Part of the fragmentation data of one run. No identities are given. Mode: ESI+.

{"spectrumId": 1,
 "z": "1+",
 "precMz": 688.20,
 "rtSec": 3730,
 "productMz": [431.095, 433.078, 671.480, 432.099, 430.122, 357.066, 429.108, 343.042, 359.062, 344.029],
 "rel": [100, 89, 62, 58, 25, 18, 15, 14, 11, 8]}

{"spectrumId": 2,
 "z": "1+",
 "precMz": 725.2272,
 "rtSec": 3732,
 "productMz": [364.224, 707.639, 669.519, 365.246, 708.430, 706.610, 578.569, 351.386, 361.256, 577.515],
 "rel": [100, 68, 56, 54, 36, 35, 25, 23, 21, 20]}

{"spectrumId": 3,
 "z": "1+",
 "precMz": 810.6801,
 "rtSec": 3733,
 "productMz": [792.706, 751.619, 669.690, 184.029, 630.663, 750.618, 648.649, 793.596, 627.565, 668.681],
 "rel": [100, 33, 23, 22, 21, 19, 7, 4, 3, 3]}

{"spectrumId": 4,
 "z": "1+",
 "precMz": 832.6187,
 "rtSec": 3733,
 "productMz": [387.289, 361.273, 184.073, 446.339, 472.354, 348.362, 119.085, 91.054, 95.085, 374.378],
 "rel": [100, 34, 27, 21, 16, 12, 10, 9, 9, 8]}

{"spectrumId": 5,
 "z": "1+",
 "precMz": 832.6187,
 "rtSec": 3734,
 "productMz": [446.361, 472.354, 814.671, 387.296, 361.302, 691.650, 418.315, 444.398, 774.670, 470.357],
 "rel": [100, 92, 27, 27, 12, 7, 6, 3, 2, 2]}

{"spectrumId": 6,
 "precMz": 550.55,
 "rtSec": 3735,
 "productMz": [533.526, 239.241, 532.600, 495.310, 211.200, 123.059, 137.166, 494.541, 151.199, 515.557],
 "rel": [100, 91, 26, 14, 14, 12, 11, 7, 6, 5]}

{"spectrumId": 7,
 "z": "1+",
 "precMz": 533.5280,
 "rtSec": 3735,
 "productMz": [123.117, 113.059, 109.101, 137.132, 151.148, 95.085, 533.522, 155.107, 137.096, 111.117],
 "rel": [100, 93, 89, 74, 64, 63, 46, 40, 38, 33]}

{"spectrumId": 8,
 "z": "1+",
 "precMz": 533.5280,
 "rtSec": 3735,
 "productMz": [515.523, 309.306, 365.348, 351.325, 323.265, 337.319, 393.359, 281.240, 449.502, 407.359],
 "rel": [100, 22, 19, 19, 18, 18, 18, 17, 17, 17]}

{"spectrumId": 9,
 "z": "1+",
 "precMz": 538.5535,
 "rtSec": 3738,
 "productMz": [239.236, 267.268, 520.542, 254.283, 272.294, 300.326, 282.315, 183.174, 464.517, 109.101],
 "rel": [100, 85, 51, 14, 13, 13, 10, 9, 8, 8]}

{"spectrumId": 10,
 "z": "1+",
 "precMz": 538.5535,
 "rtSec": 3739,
 "productMz": [503.572, 521.599, 520.723, 485.593, 267.314, 239.293, 167.145, 123.109, 272.331, 480.750],
 "rel": [100, 36, 32, 12, 11, 10, 6, 5, 4, 2]}

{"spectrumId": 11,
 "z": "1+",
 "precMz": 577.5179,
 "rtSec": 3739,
 "productMz": [95.085, 109.101, 97.101, 123.117, 121.101, 135.117, 577.516, 111.116, 137.132, 149.132],
 "rel": [100, 76, 44, 39, 31, 30, 24, 19, 15, 14]}

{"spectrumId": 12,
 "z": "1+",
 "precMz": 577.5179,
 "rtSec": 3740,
 "productMz": [559.592, 265.253, 239.209, 313.224, 321.285, 247.229, 558.590, 503.522, 521.454, 541.564],
 "rel": [100, 95, 46, 32, 25, 24, 21, 14, 14, 14]}

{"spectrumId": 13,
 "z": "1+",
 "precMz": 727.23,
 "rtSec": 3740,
 "productMz": [709.698, 669.689, 475.215, 708.740, 364.300, 419.223, 453.316, 596.698, 363.282, 671.592],
 "rel": [100, 97, 46, 37, 31, 31, 28, 26, 22, 20]}

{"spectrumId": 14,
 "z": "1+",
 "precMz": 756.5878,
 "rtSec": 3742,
 "productMz": [392.304, 364.268, 738.575, 365.301, 393.298, 390.289, 420.320, 446.358, 615.604, 444.325],
 "rel": [100, 41, 29, 28, 16, 16, 9, 7, 6, 6]}

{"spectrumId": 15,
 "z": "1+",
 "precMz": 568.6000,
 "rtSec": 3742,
 "productMz": [568.601, 300.326, 268.271, 267.268, 550.592, 296.331, 97.101, 312.326, 328.357, 111.117],
 "rel": [100, 36, 5, 5, 2, 2, 1, 1, 1, 1]}

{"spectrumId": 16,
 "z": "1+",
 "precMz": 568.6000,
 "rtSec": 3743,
 "productMz": [267.302, 268.303, 550.658, 301.346, 551.651, 549.734, 272.332, 269.233],
 "rel": [100, 96, 88, 85, 37, 32, 18, 15]}

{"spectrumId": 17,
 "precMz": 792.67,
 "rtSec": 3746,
 "productMz": [612.629, 264.244, 630.632, 607.611, 614.633, 184.079, 600.647, 606.614, 651.565],
 "rel": [100, 45, 28, 15, 14, 6, 4, 3, 2]}

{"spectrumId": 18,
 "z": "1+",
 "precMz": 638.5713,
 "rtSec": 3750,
 "productMz": [310.310, 311.315, 424.414, 372.366, 620.625, 371.363, 283.263, 353.353, 354.359, 355.340],
 "rel": [100, 83, 74, 72, 69, 58, 48, 38, 28, 24]}

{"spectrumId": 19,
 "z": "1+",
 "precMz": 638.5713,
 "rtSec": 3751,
 "productMz": [620.706, 339.320, 621.617, 603.638, 354.436, 353.404, 424.476, 311.324, 283.307, 372.402],
 "rel": [100, 69, 62, 42, 15, 14, 13, 7, 4, 3]}

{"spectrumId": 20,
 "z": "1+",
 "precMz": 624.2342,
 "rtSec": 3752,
 "productMz": [221.084, 225.043, 149.045, 295.102, 239.095, 281.051, 299.061, 207.032, 369.121, 147.065],
 "rel": [100, 56, 37, 37, 31, 30, 22, 21, 12, 12]}

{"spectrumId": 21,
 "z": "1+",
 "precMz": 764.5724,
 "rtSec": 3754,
 "productMz": [491.386, 467.370, 575.529, 579.533, 184.051, 747.695, 729.696, 255.220, 185.045, 746.787],
 "rel": [100, 56, 42, 38, 21, 14, 12, 9, 5, 5]}

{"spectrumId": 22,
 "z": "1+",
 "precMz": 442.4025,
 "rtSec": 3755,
 "productMz": [338.402, 352.409, 424.481, 283.321],
 "rel": [100, 17, 5, 5]}

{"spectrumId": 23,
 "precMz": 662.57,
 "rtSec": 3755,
 "productMz": [645.582, 341.274, 627.567, 287.234, 361.272, 644.937, 269.221, 341.916],
 "rel": [100, 86, 18, 13, 12, 9, 5, 3]}

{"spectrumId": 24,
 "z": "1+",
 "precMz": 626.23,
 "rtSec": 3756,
 "productMz": [221.084, 225.043, 149.045, 223.081, 239.095, 295.102, 222.084, 227.039, 207.032, 297.099],
 "rel": [100, 55, 45, 41, 30, 29, 29, 27, 22, 22]}

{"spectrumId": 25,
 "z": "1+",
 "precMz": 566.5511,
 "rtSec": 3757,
 "productMz": [282.279, 310.310, 300.289, 267.268, 328.320, 510.284, 548.577, 283.263, 440.206, 300.326],
 "rel": [100, 77, 36, 26, 26, 5, 5, 4, 4, 4]}

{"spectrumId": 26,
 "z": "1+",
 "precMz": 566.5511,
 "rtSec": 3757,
 "productMz": [282.337, 310.369, 300.337, 328.376, 548.665, 510.362, 440.268, 282.992, 439.288, 310.988],
 "rel": [100, 77, 34, 29, 7, 6, 4, 3, 3, 2]}

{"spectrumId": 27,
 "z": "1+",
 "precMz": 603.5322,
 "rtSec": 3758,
 "productMz": [585.642, 265.270, 584.649, 264.299, 339.340, 529.559, 321.314, 247.262, 236.254, 547.568],
 "rel": [100, 93, 51, 39, 28, 24, 23, 17, 12, 12]}

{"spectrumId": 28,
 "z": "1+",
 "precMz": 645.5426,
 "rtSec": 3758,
 "productMz": [287.237, 341.305, 269.226, 203.179, 189.164, 259.242, 361.273, 175.148, 133.101, 185.132],
 "rel": [100, 67, 50, 39, 25, 20, 18, 13, 10, 9]}

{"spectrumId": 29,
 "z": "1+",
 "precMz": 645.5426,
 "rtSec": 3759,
 "productMz": [287.212, 341.315, 627.555, 269.235, 361.277, 203.152, 189.173, 259.235, 343.251, 175.116],
 "rel": [100, 83, 83, 27, 23, 14, 7, 6, 4, 3]}

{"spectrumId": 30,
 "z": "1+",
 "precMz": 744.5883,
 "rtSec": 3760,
 "productMz": [364.285, 392.338, 378.315, 726.720, 432.347, 381.354, 603.609, 406.327, 367.369, 353.354],
 "rel": [100, 78, 76, 64, 44, 33, 28, 20, 19, 19]}

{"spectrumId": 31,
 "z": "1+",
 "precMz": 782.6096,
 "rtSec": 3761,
 "productMz": [391.320, 419.351, 392.292, 294.315, 95.085, 184.073, 393.335, 109.101, 121.101, 364.260],
 "rel": [100, 24, 17, 9, 6, 6, 6, 5, 4, 4]}

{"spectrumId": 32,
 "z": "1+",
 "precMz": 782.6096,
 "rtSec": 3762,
 "productMz": [392.323, 391.437, 364.306, 764.722, 641.680, 419.404, 390.436, 470.398, 393.327, 294.352],
 "rel": [100, 37, 20, 19, 13, 9, 5, 3, 3, 3]}

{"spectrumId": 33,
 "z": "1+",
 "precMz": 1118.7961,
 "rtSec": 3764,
 "productMz": [264.268, 265.272, 282.279, 252.269, 632.634, 616.639, 614.623, 633.637, 368.389, 617.642],
 "rel": [100, 19, 17, 15, 8, 7, 5, 4, 4, 3]}

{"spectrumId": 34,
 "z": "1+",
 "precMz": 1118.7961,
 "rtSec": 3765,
 "productMz": [632.703, 614.688, 956.833, 794.781, 616.702, 602.669, 368.434, 633.532],
 "rel": [100, 72, 46, 19, 12, 5, 4, 3]}

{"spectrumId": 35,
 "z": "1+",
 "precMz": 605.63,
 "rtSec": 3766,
 "productMz": [587.679, 265.310, 569.681, 151.149, 266.278, 193.160, 586.732, 267.293, 137.129, 549.524],
 "rel": [100, 57, 30, 27, 25, 24, 18, 17, 16, 16]}

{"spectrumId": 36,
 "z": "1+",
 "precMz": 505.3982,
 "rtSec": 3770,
 "productMz": [487.531, 151.173, 235.263, 486.558, 137.146, 193.243, 123.139, 109.071, 421.443, 125.161],
 "rel": [100, 16, 11, 10, 10, 9, 8, 7, 7, 6]}

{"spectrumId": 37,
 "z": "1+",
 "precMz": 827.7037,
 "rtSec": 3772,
 "productMz": [184.030, 810.718, 687.647, 185.041, 643.671, 785.596],
 "rel": [100, 28, 13, 13, 4, 4]}

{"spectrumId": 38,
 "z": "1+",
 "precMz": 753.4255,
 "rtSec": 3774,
 "productMz": [392.367, 735.763, 612.658, 393.352, 364.277, 697.649, 696.639, 734.850, 736.586, 361.326],
 "rel": [100, 73, 69, 64, 48, 40, 39, 29, 28, 25]}

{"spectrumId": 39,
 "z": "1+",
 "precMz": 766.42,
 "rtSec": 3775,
 "productMz": [184.073, 294.315, 295.318, 340.320, 296.321, 264.269, 123.117, 124.999, 657.272, 668.474],
 "rel": [100, 58, 47, 15, 6, 6, 3, 3, 3, 3]}

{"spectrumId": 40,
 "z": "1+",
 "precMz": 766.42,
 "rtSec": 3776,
 "productMz": [625.559, 184.040, 340.342, 294.329, 748.756, 295.367, 723.666, 581.742, 749.750, 747.764],
 "rel": [100, 75, 72, 63, 60, 54, 49, 39, 38, 27]}

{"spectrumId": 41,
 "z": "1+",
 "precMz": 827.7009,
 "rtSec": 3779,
 "productMz": [184.083, 809.743, 686.663, 185.055],
 "rel": [100, 21, 15, 2]}

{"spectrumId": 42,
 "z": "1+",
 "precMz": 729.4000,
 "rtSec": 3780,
 "productMz": [712.501, 353.354, 352.402, 711.861, 342.031, 711.168, 355.373, 354.440, 693.748, 655.676],
 "rel": [100, 84, 54, 48, 22, 21, 20, 13, 8, 7]}

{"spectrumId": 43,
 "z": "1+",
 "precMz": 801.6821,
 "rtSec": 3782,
 "productMz": [184.039, 660.683, 783.707, 659.748],
 "rel": [100, 25, 21, 3]}

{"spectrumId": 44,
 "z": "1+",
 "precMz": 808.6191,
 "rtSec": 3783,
 "productMz": [418.349, 392.327, 790.677, 417.460, 390.304, 446.366, 391.389, 667.672, 419.347, 363.341],
 "rel": [100, 66, 36, 35, 30, 28, 28, 25, 12, 5]}

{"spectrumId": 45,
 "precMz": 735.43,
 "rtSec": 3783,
 "productMz": [184.073, 185.077, 322.013, 95.085, 109.101, 97.101, 123.116, 111.116],
 "rel": [100, 14, 11, 4, 4, 4, 3, 3]}

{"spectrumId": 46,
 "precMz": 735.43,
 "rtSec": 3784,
 "productMz": [379.351, 718.362, 184.071, 322.027, 361.374, 716.938, 185.053],
 "rel": [100, 96, 85, 84, 38, 11, 7]}

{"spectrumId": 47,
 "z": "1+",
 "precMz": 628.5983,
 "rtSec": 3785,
 "productMz": [610.656, 598.643, 264.290, 280.312, 366.408, 611.381],
 "rel": [100, 15, 11, 5, 3, 2]}

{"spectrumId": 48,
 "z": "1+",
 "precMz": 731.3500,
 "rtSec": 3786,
 "productMz": [731.353, 184.073, 129.081, 592.324, 160.900, 685.883, 628.788, 569.766, 510.999, 111.135],
 "rel": [100, 7, 5, 5, 5, 4, 4, 4, 4, 4]}

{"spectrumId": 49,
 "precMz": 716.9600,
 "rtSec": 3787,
 "productMz": [184.073, 698.687, 661.473, 109.102, 123.116, 341.393, 468.336, 664.540, 156.853, 150.827],
 "rel": [100, 17, 12, 9, 9, 8, 6, 6, 6, 5]}

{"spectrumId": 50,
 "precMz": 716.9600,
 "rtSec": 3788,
 "productMz": [698.784, 699.731, 661.559, 184.087, 657.653, 660.668, 658.737, 680.679, 575.639, 656.759],
 "rel": [100, 80, 60, 23, 20, 18, 15, 14, 12, 11]}

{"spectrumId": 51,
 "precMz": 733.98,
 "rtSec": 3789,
 "productMz": [184.059, 715.730, 592.722, 185.080, 716.763, 675.749, 645.782, 673.719, 697.767, 677.610],
 "rel": [100, 18, 4, 4, 4, 4, 3, 3, 2, 2]}

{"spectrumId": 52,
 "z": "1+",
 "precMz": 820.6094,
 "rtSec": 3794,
 "productMz": [460.362, 802.681, 361.302, 635.665, 461.025, 434.321, 679.633],
 "rel": [100, 14, 13, 3, 3, 2, 2]}

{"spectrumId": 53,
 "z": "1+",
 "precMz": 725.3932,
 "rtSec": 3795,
 "productMz": [351.347, 708.247, 340.091, 333.363, 706.690, 708.891],
 "rel": [100, 70, 26, 24, 4, 2]}

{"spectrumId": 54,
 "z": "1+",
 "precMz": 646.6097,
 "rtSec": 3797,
 "productMz": [629.641, 639.201, 591.458, 573.528, 611.623, 630.559, 555.591, 601.642, 587.647, 592.410],
 "rel": [100, 25, 11, 5, 5, 4, 4, 3, 3, 2]}

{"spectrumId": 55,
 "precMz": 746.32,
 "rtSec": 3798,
 "productMz": [605.603, 184.039, 727.709, 728.693, 604.612, 685.773, 686.789, 710.794, 393.372],
 "rel": [100, 61, 17, 14, 4, 3, 3, 2, 2]}

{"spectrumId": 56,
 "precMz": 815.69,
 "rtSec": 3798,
 "productMz": [184.047, 630.615, 797.723, 185.056, 674.658, 629.647, 717.631, 186.079],
 "rel": [100, 36, 21, 12, 7, 5, 3, 2]}

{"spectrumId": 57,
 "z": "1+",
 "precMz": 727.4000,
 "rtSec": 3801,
 "productMz": [710.243, 351.370, 353.309, 352.424, 333.334, 340.101, 342.032, 340.959, 335.373, 708.796],
 "rel": [100, 66, 35, 32, 17, 17, 14, 8, 6, 4]}

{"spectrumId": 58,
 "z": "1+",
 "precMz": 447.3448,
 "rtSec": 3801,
 "productMz": [289.098, 141.127, 307.160, 99.078, 148.998],
 "rel": [100, 82, 30, 19, 6]}

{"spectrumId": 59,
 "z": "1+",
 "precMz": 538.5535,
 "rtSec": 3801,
 "productMz": [520.543, 239.236, 267.268, 464.519, 298.311, 282.317, 300.326, 510.552, 95.085, 272.295],
 "rel": [100, 99, 81, 38, 36, 35, 35, 22, 19, 19]}

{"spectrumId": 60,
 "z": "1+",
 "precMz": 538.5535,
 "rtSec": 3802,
 "productMz": [503.527, 521.568, 520.715, 485.571, 167.106, 123.074, 239.260, 505.196, 510.759, 522.270],
 "rel": [100, 50, 44, 10, 6, 4, 4, 3, 3, 2]}

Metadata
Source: Homo sapiens
MS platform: LTQ Orbitrap Velos
Study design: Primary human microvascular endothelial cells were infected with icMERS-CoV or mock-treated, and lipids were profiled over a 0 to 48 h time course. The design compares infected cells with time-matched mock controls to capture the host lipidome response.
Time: 36 h
Method: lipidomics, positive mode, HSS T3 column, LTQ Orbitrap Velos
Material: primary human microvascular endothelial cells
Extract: MPLEx chloroform phase (lipids)
Treatment: mock infection
Project: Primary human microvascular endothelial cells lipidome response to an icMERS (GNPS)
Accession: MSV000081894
